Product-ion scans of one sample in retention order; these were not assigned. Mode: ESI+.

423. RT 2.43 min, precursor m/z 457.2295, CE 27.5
91.951 21
110.924 7
146.982 62
165.207 8
194.109 8
209.984 7
311.259 36
392.425 8
434.812 7
457.233 100

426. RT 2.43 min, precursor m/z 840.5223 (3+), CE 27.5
177.113 81
184.074 43
218.387 20
307.265 42
309.280 100
477.318 27
494.327 53
495.327 56
618.780 35
705.494 32
1001.784 36

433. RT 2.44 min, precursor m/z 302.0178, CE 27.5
77.073 26
91.950 41
112.100 100

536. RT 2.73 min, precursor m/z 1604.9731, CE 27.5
133.730 4
146.982 5
277.610 6
483.249 100
507.252 33
542.326 55
566.324 23
594.015 8
660.573 8
914.172 8

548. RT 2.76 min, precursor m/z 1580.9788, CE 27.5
146.982 8
154.995 3
207.122 4
217.475 4
314.464 4
445.552 5
483.250 100
483.317 7
484.253 33
542.323 66
543.330 33
821.206 5

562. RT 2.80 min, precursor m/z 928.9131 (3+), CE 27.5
193.232 3
196.790 4
283.177 4
283.266 4
309.280 100
310.284 11
327.202 7
331.172 5
371.229 5
393.564 4
452.758 5
533.221 4
1827.401 6

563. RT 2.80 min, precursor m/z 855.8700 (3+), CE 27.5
177.113 28
195.123 4
199.096 4
218.324 3
221.140 3
239.149 10
247.244 3
264.436 4
283.176 11
283.264 6
307.264 4
309.280 100
310.282 27
327.202 11
331.176 6
371.232 6
375.202 5
418.603 4
419.231 4
429.809 3
463.256 6
2150.416 5

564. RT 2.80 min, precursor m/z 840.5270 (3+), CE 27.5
173.084 3
177.113 27
199.096 5
239.149 7
243.122 6
283.177 9
306.517 4
307.264 14
309.280 100
310.284 12
327.203 6
331.180 4
337.685 4
371.231 10
415.257 6
419.228 7
542.583 4
550.905 5
827.736 6
1282.399 5

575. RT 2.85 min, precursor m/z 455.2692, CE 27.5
70.066 3
85.053 26
90.038 6
91.949 3
119.074 4
120.081 34
121.089 5
146.061 18
152.053 19
161.071 6
163.112 5
175.088 6
176.095 6
186.092 6
189.103 14
203.119 50
235.091 84
236.099 76
237.107 6
343.149 6
399.212 100
455.275 6

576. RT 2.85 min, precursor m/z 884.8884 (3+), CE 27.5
195.123 4
199.097 4
221.139 4
239.150 5
243.124 4
269.138 2
283.176 6
283.264 5
309.280 100
310.283 17
327.203 6
331.177 5
371.230 4
415.256 4
419.233 3
459.250 5
463.256 3
511.456 3
518.327 8
841.330 3
1097.141 3
2456.025 3

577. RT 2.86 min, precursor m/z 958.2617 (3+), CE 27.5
199.096 4
221.139 5
239.148 6
245.140 3
283.175 8
287.152 6
307.265 8
309.279 100
310.283 16
327.204 7
415.256 8
419.229 5
547.803 4
651.182 4
871.936 5
1491.222 5
1726.397 5

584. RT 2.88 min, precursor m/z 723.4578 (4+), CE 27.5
239.150 9
239.797 6
283.178 7
283.264 11
309.280 100
310.284 27
370.283 6
371.230 6
525.962 6
852.554 7
985.785 8
1660.915 9
1819.926 10
2057.588 9

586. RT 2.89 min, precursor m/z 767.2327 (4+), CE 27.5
221.140 3
239.149 9
283.175 9
283.265 6
287.150 3
307.266 6
309.280 100
310.284 16
327.202 4
371.229 5
375.203 4
415.258 6
616.767 3
658.179 5
659.367 5
731.633 5
930.233 5
1073.542 4
2055.829 5
2463.812 5

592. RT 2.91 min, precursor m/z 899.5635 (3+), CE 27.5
195.123 2
199.097 4
221.139 4
239.150 4
243.123 2
283.176 7
283.265 3
287.149 3
309.280 100
310.284 15
311.287 2
327.202 6
331.179 2
371.229 3
375.204 2
415.257 2
419.232 2
459.277 2
463.252 3
507.285 2
1383.144 2
1786.812 2

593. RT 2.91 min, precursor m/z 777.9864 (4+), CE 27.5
221.139 8
239.149 6
292.771 4
309.280 100
310.283 15
327.202 6
357.017 5
370.856 5
415.255 6
459.279 5
471.026 5
575.019 5
1450.500 5
1537.268 5
1579.521 6
2159.140 7

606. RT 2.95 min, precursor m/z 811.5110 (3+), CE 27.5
175.097 5
177.113 21
195.124 3
199.098 3
221.139 4
239.150 6
243.124 3
283.176 7
283.264 5
287.151 3
309.280 100
310.284 18
327.203 5
331.177 5
371.226 4
375.201 3
419.227 2
507.282 3
591.353 2
654.427 2
703.257 3
1365.741 3

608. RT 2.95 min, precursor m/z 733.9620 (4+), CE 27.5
210.700 5
218.133 5
254.252 5
283.173 6
309.279 100
310.284 14
325.827 5
327.205 8
328.901 6
332.027 7
349.208 5
352.117 7
433.997 6
777.914 7
1767.995 11

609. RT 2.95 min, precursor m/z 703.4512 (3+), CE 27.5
175.097 18
177.112 62
188.507 8
216.335 9
216.414 10
225.413 10
307.265 78
308.268 14
309.280 100
331.712 11
806.411 15

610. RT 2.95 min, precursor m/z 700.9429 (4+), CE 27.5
274.724 17
283.265 34
309.279 100
1830.637 30

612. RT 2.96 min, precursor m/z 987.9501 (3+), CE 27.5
218.630 4
239.150 4
243.125 4
281.150 4
283.177 8
309.280 100
310.282 20
334.927 4
371.230 5
533.060 5
647.503 5
862.148 5
1419.425 5

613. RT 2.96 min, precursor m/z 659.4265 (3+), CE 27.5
173.205 18
177.113 60
236.275 28
244.217 22
307.264 100
308.266 30
309.279 79
314.315 30
345.004 33
374.117 26
393.027 57
602.884 28
865.981 32
1144.787 37
1240.327 30
1417.606 32

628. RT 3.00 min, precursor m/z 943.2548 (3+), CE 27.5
199.096 4
216.424 1
221.140 3
239.149 4
243.122 2
283.176 6
287.149 2
309.280 100
310.284 19
327.202 4
331.177 2
371.229 4
375.204 2
415.252 3
463.256 3
990.465 2
1472.399 2
2040.550 3

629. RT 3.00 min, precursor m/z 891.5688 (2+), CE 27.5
123.117 7
131.070 12
133.086 100
134.089 6
137.060 9
155.070 10
177.113 26
177.127 6
184.074 19
199.097 5
283.264 45
284.267 14
287.153 7
307.264 84
309.282 16
327.203 8
463.256 7
546.362 10
711.870 8
773.955 8
905.370 8
1107.687 9

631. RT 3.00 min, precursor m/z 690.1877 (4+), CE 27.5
212.432 15
220.525 13
224.743 14
264.814 17
283.262 16
309.280 100
310.282 25
334.185 15
393.979 15
729.817 19
735.313 18

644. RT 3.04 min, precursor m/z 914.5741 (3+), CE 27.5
195.123 3
199.096 2
219.123 2
221.139 4
239.150 5
243.123 3
283.177 9
287.150 3
307.264 10
308.268 4
309.280 100
310.283 26
311.286 2
327.202 5
331.176 2
371.230 5
375.203 3
415.257 4
419.230 2
459.281 2
463.257 2
507.282 3

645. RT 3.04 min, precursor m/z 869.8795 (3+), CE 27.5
195.123 4
199.097 3
221.139 5
239.150 6
243.124 3
269.140 2
283.176 7
283.265 2
287.150 4
307.264 21
308.268 5
309.280 100
310.283 16
327.202 7
331.176 3
371.228 6
375.200 5
415.257 3
419.230 4
459.282 2
463.257 3
507.286 2

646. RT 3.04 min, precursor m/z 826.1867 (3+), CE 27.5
175.097 4
177.113 23
195.123 4
199.097 4
221.139 5
239.151 7
243.123 4
283.175 8
283.264 4
287.151 4
307.265 18
308.269 5
309.280 100
310.283 16
327.204 7
331.177 4
371.228 4
375.204 5
415.255 4
419.229 4
463.256 6
507.281 3

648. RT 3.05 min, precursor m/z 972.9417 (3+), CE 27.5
221.139 3
239.150 4
243.123 4
258.772 2
283.175 5
294.000 3
304.500 3
309.280 100
310.283 14
327.202 3
375.206 3
415.256 4
519.328 4
1070.004 4
1931.954 4

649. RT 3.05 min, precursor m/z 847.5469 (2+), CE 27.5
123.117 6
131.070 10
133.086 95
134.090 8
137.060 5
151.098 4
155.070 9
175.097 6
177.113 25
221.139 6
232.336 4
239.150 6
245.225 4
273.221 6
283.265 22
284.267 5
307.264 100
308.268 21
309.281 20
463.254 6
1065.726 7
1305.395 6

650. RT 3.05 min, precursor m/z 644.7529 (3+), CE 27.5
133.086 100
150.683 8
168.822 8
177.113 41
240.493 10
257.249 21
285.105 12
307.265 32
309.283 17
402.244 13
554.820 13
641.363 14
946.462 16

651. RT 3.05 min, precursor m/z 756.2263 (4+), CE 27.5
221.139 4
228.203 2
239.150 7
283.176 6
283.267 4
287.150 6
309.280 100
309.315 7
310.283 14
327.202 7
395.123 4
456.131 3
1399.702 4

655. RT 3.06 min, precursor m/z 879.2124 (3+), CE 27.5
184.074 2
195.123 4
221.138 4
239.149 7
243.123 4
283.177 9
309.280 100
310.283 17
319.775 3
327.201 5
371.230 5
375.204 4
387.877 3
419.229 4
551.308 5
1192.767 4
1459.558 4
1750.934 5
1869.006 4
1994.709 4
2045.533 4
2190.985 4

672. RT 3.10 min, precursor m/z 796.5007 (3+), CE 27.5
175.096 4
177.113 20
199.097 4
221.139 4
239.150 4
243.124 5
265.254 4
283.176 9
283.264 7
287.149 5
309.280 100
310.284 11
327.203 6
350.016 3
352.630 3
375.203 4
398.081 4
419.230 4
961.480 5
969.560 6
1421.543 5
1541.930 4

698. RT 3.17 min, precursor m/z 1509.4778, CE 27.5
104.107 100
105.111 2
146.982 5
198.090 2
313.275 4
459.250 97
460.253 6
510.358 3
518.324 80
519.326 7
1013.651 2

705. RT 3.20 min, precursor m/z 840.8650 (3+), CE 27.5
175.097 4
177.113 16
184.074 4
195.124 2
199.097 4
221.139 3
239.150 5
243.124 3
261.135 2
283.177 4
287.151 4
309.280 100
310.283 17
327.203 4
331.176 5
371.230 3
375.204 4
419.232 2
463.257 2
478.335 2
496.342 7
1030.880 2

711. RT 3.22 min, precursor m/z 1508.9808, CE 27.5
104.107 100
105.111 6
106.465 3
122.685 3
130.759 3
132.410 3
146.983 6
151.294 3
165.991 3
168.606 3
180.771 3
184.951 3
251.731 4
343.878 3
459.249 71
460.253 21
510.357 4
518.324 61
519.328 25
933.886 3
1263.716 4

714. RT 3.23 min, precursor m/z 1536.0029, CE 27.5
123.341 3
134.347 3
137.896 4
146.982 13
146.996 3
198.091 5
212.483 3
313.273 4
459.250 100
460.254 32
485.266 50
486.266 15
510.353 6
518.323 87
519.328 29
544.338 41
545.341 16
826.332 4
1020.158 4
1175.682 4

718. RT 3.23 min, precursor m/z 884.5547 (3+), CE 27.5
193.916 1
195.123 2
199.096 2
221.139 2
239.150 5
243.124 4
283.177 5
283.262 2
301.590 2
309.250 1
309.280 100
310.284 9
327.204 3
331.176 3
353.303 2
367.848 2
371.227 4
375.204 2
415.254 2
419.232 4
463.256 4
510.337 2

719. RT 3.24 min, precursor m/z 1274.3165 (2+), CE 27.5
178.195 5
205.680 5
219.799 6
309.281 30
329.012 6
459.251 71
485.269 28
496.334 7
518.324 100
544.342 27
755.185 8
893.530 9
1039.667 9
1229.112 11
1386.779 10

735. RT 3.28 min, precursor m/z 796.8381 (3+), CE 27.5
175.097 4
177.113 20
184.073 3
194.241 2
239.151 4
242.741 2
243.125 3
265.252 4
283.176 6
283.264 4
285.505 3
287.149 4
309.280 100
309.315 5
310.283 18
327.206 3
331.177 4
371.228 3
737.109 3
791.358 4
1684.182 4
2137.793 4

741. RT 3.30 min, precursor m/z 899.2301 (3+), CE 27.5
283.178 9
309.280 100
309.315 6
310.283 6
327.203 9
331.178 6
419.722 5
557.333 5
659.795 5
746.443 6
1606.922 6

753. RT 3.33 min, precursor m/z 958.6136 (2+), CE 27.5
133.086 37
137.060 3
140.031 1
155.070 3
175.098 4
177.112 15
213.342 2
239.150 3
243.124 2
260.865 2
283.177 3
309.280 100
324.536 2
368.036 2
371.231 2
375.201 3
769.340 2
1009.029 3
1081.661 3
1799.640 3

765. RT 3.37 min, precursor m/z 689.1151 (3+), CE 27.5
155.071 2
175.096 2
177.113 15
195.124 2
199.097 2
221.139 4
239.149 3
243.123 2
265.254 3
283.177 3
283.264 4
309.280 100
310.283 9
327.203 4
331.177 2
359.503 1
371.229 2
375.203 2
415.258 3
446.497 1
463.258 1
917.424 1

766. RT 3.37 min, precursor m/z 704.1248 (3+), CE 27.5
155.070 2
175.097 4
177.113 15
195.123 2
221.139 4
239.149 2
247.242 2
265.253 3
283.176 3
283.264 5
287.148 2
309.280 100
310.283 18
311.287 2
327.202 2
371.229 3
415.255 3
459.283 2
463.256 3
507.280 1
551.308 2
1607.255 1

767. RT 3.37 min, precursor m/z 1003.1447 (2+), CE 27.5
157.086 2
161.332 2
175.096 2
177.113 13
185.917 2
199.096 2
205.073 2
247.856 2
283.177 3
309.280 100
310.282 17
327.203 3
353.306 3
419.226 3
541.109 2

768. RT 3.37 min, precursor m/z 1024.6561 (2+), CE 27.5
152.304 3
155.070 3
169.028 3
177.112 13
184.074 76
192.733 3
309.279 100
324.575 4
447.675 5
463.257 4
478.334 15
485.267 7
486.270 8
496.341 61
511.389 8
529.400 59
544.342 9
545.344 11
1072.703 5

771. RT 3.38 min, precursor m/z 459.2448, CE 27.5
74.094 13
89.060 24
91.949 33
146.983 56
232.075 17
309.279 18
313.276 17
459.251 100

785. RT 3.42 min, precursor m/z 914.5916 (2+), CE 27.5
131.070 3
133.086 41
137.060 3
155.070 3
175.097 3
177.113 14
199.097 2
221.138 2
239.150 3
243.123 2
269.139 1
283.176 3
309.280 100
310.283 6
327.203 3
331.177 2
353.306 2
371.229 3
415.256 2
419.230 2
463.258 2
551.313 1

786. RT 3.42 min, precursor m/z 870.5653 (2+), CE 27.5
131.071 5
133.086 56
137.060 4
155.070 4
175.097 3
177.113 19
199.098 2
221.139 2
239.150 3
243.123 2
283.177 5
287.151 3
309.280 100
310.282 5
327.203 3
331.177 4
371.230 3
375.203 3
415.257 2
419.229 2
463.255 3
507.283 2

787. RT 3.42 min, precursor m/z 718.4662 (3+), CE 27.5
155.070 3
175.097 2
177.113 14
221.138 2
239.150 3
243.123 2
265.253 2
283.176 3
287.149 2
309.280 100
310.283 9
327.203 3
331.175 1
371.230 2
375.203 2
415.260 1
419.231 1
459.278 2
463.255 1
503.307 1
743.498 1
1617.146 1

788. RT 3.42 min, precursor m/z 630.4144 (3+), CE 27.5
131.070 7
133.086 68
135.117 7
150.336 6
177.112 25
177.652 6
283.264 47
309.280 100
310.281 11
345.088 9
402.166 8
493.586 10
553.629 12
735.638 13
794.490 11
1039.005 13
1388.697 13

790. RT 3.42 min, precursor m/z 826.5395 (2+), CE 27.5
131.070 6
133.086 85
137.060 8
155.070 6
175.098 7
177.113 27
195.123 4
199.097 5
221.139 5
239.150 6
243.123 4
283.176 8
287.150 5
309.280 100
310.282 7
327.203 5
331.176 5
371.229 4
375.203 4
415.258 3
419.230 3
507.283 3

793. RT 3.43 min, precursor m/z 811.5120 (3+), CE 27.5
177.112 16
195.971 7
264.619 6
304.441 7
309.280 100
310.284 18
346.726 8
354.847 7
409.441 9
533.634 9
1782.664 11
1801.355 11

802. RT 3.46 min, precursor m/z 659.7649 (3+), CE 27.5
137.060 2
155.070 2
177.113 15
181.088 2
221.139 3
239.150 5
243.124 3
279.422 2
283.177 3
283.264 4
309.280 100
310.282 14
327.202 4
330.355 2
331.178 3
333.104 2
415.260 3
459.279 2
562.753 2
734.994 2
961.802 3
1707.915 3

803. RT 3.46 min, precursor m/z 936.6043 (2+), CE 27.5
131.071 4
133.086 33
137.060 2
155.070 2
175.096 1
177.113 10
221.139 2
239.149 2
243.123 1
283.175 2
287.151 2
309.280 100
310.283 6
327.203 4
331.176 2
371.228 2
375.204 2
415.254 2
419.228 3
463.257 2
507.285 1
551.309 1

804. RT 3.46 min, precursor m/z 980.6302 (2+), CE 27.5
137.060 1
155.069 1
175.096 2
177.114 7
177.236 1
199.097 1
221.139 2
239.149 2
287.153 2
309.280 100
310.283 5
327.202 2
329.819 1
335.293 2
349.109 2
353.309 2
371.232 2
375.204 2
419.230 3
429.658 2
1094.860 2
1618.175 2

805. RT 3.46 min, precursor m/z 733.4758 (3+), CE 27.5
155.071 3
175.097 1
177.113 12
195.123 2
205.887 1
219.124 2
221.139 3
239.151 3
283.177 4
309.280 100
310.283 20
327.201 4
348.279 2
371.230 1
375.206 2
415.256 3
439.374 2
637.167 2
709.782 2
798.165 2
1639.229 2
1975.346 2

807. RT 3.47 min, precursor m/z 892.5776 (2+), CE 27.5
131.071 4
133.086 37
137.060 2
155.071 3
175.097 3
177.113 12
195.123 1
199.097 2
221.139 1
239.150 2
243.123 2
283.177 2
309.280 100
310.283 5
327.203 2
331.175 2
353.307 2
371.229 2
375.203 2
419.229 3
463.256 2
507.281 2

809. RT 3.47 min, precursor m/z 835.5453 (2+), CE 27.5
133.086 24
137.060 2
151.095 2
152.615 2
155.070 2
160.770 2
177.112 8
180.003 2
186.849 2
193.589 2
283.232 5
283.264 100
283.296 3
309.281 5
351.580 3
543.316 3
548.237 2
1358.846 3
1425.327 3
1500.782 3

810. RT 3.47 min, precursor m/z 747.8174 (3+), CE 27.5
154.986 2
174.527 2
175.096 2
177.113 13
200.237 2
201.838 3
221.139 3
235.094 2
239.149 4
270.243 2
283.265 15
284.267 4
309.280 100
309.336 3
310.283 20
324.607 2
371.228 4
375.730 2
423.905 3
431.817 2
526.559 3
2101.659 4

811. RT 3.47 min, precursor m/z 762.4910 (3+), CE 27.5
156.783 4
177.113 14
190.778 4
201.357 4
254.842 4
261.944 4
274.374 4
297.275 4
309.280 100
310.283 15
311.879 5
327.202 5
418.151 7
650.020 7
1134.586 6

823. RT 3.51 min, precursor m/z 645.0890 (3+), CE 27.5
133.086 42
134.089 3
135.117 2
135.979 2
137.060 4
153.055 2
155.071 3
163.729 1
175.096 3
177.112 15
221.140 4
239.149 3
243.124 2
265.253 2
283.177 4
283.264 6
309.280 100
310.283 19
327.203 4
371.229 3
952.452 3
1877.302 3

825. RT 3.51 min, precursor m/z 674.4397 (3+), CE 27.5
155.071 2
175.097 2
177.113 13
184.074 2
195.123 2
221.139 2
239.150 4
247.242 2
265.254 2
283.177 4
287.150 2
309.280 100
310.283 21
327.203 4
331.177 2
371.230 2
415.253 2
419.230 2
459.283 2
463.264 2
507.286 2
547.337 2

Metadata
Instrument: Thermo Q Exactive Orbitrap
This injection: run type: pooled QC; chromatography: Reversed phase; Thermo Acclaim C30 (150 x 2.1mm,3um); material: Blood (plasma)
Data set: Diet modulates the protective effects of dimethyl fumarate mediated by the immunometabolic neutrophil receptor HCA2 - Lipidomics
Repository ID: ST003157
